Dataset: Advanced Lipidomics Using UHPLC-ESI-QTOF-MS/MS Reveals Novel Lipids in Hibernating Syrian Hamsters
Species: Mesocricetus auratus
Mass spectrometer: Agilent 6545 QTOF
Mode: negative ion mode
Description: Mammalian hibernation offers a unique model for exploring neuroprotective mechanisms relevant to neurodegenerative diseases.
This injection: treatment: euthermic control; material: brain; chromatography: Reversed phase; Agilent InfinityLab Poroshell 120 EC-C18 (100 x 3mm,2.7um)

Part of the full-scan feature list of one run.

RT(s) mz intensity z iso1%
184 395.263 7.9e2 - -
184 297.047 7.5e2 - -
184 583.244 3.3e3 1 29
184 615.458 2.4e3 1 49
184 351.220 1.5e3 1 24
184 321.241 1.4e3 - -
184 675.541 1.3e3 1 33
184 661.526 1.1e3 1 51
184 623.236 9.2e2 1 32
185 501.241 5.2e3 1 25
185 533.454 3.0e3 1 39
185 663.521 1.8e3 1 36
185 665.246 1.6e3 - -
185 377.228 1.6e3 1 17
185 363.230 1.6e3 - -
185 697.462 1.5e3 1 48
185 459.231 1.4e3 - -
185 779.464 1.3e3 1 50
185 295.225 1.2e3 - -
185 543.230 8.2e2 - -
185 393.267 7.8e2 - -
185 561.178 7.3e2 - -
185 1176.233 2.8e3 1 51
185 481.401 2.4e3 1 40
185 340.208 2.2e3 - -
185 541.234 1.4e3 - -
185 707.235 1.1e3 - -
186 594.484 9.0e2 1 45
186 375.275 2.5e3 1 22
186 468.941 1.1e3 - -
186 571.493 8.5e2 - -
187 413.290 8.7e2 - -
188 504.308 9.0e2 - -
189 169.982 8.8e2 - -
189 206.936 8.2e2 - -
189 408.919 1.4e3 - -
189 387.251 1.1e3 - -
190 377.305 1.5e3 - -
190 511.016 1.3e3 - -
190 293.248 9.9e2 - -
190 160.934 9.9e2 - -
190 298.274 1.8e3 1 26
191 410.917 1.1e3 - -
191 669.458 8.4e2 1 55
192 351.290 1.8e3 1 20
192 451.282 1.5e3 1 36
192 593.019 9.0e2 - -
192 438.394 8.8e2 - -
193 544.301 3.2e3 1 30
193 708.307 1.0e3 1 37
193 790.310 8.4e2 - -
193 570.295 7.2e2 - -
193 626.304 1.9e3 1 38
196 485.247 2.0e3 1 32
196 691.261 1.6e3 1 41
196 582.377 1.5e3 1 38
196 480.324 1.2e3 - -
196 649.252 9.9e2 1 41
196 733.251 9.9e2 - -
196 391.253 9.3e2 - -
196 341.269 8.6e2 - -
196 365.231 8.3e2 - -
196 346.261 7.6e2 - -
196 609.260 3.9e3 1 31
196 1202.249 3.1e3 1 47
196 507.416 2.9e3 1 38
196 366.226 2.2e3 1 30
196 279.465 2.0e3 - -
196 347.257 1.8e3 - -
196 701.557 1.8e3 1 53
196 567.250 1.6e3 1 39
196 913.496 1.1e3 1 56
196 620.500 9.5e2 1 57
196 341.203 7.9e2 - -
196 789.486 7.9e2 - -
196 401.208 7.2e2 - -
197 667.489 4.6e3 1 42
197 749.492 3.1e3 1 41
197 689.538 3.0e3 1 59
197 389.245 2.7e3 1 21
197 377.236 2.6e3 1 20
197 403.246 2.0e3 - -
197 831.495 1.8e3 1 52
197 687.542 1.4e3 1 51
197 471.249 1.1e3 - -
197 393.252 8.3e2 - -
197 421.208 8.1e2 - -
197 439.238 8.1e2 - -
197 483.210 7.8e2 - -
197 521.241 7.2e2 - -
197 419.284 1.2e3 1 35
197 321.240 9.5e2 - -
198 493.318 8.0e2 1 51
199 495.270 2.6e3 1 28
199 635.502 1.5e3 1 40
199 577.273 1.3e3 1 35
199 439.261 9.7e2 - -
199 416.242 8.4e2 - -
199 717.504 8.1e2 1 51
199 367.238 7.3e2 - -
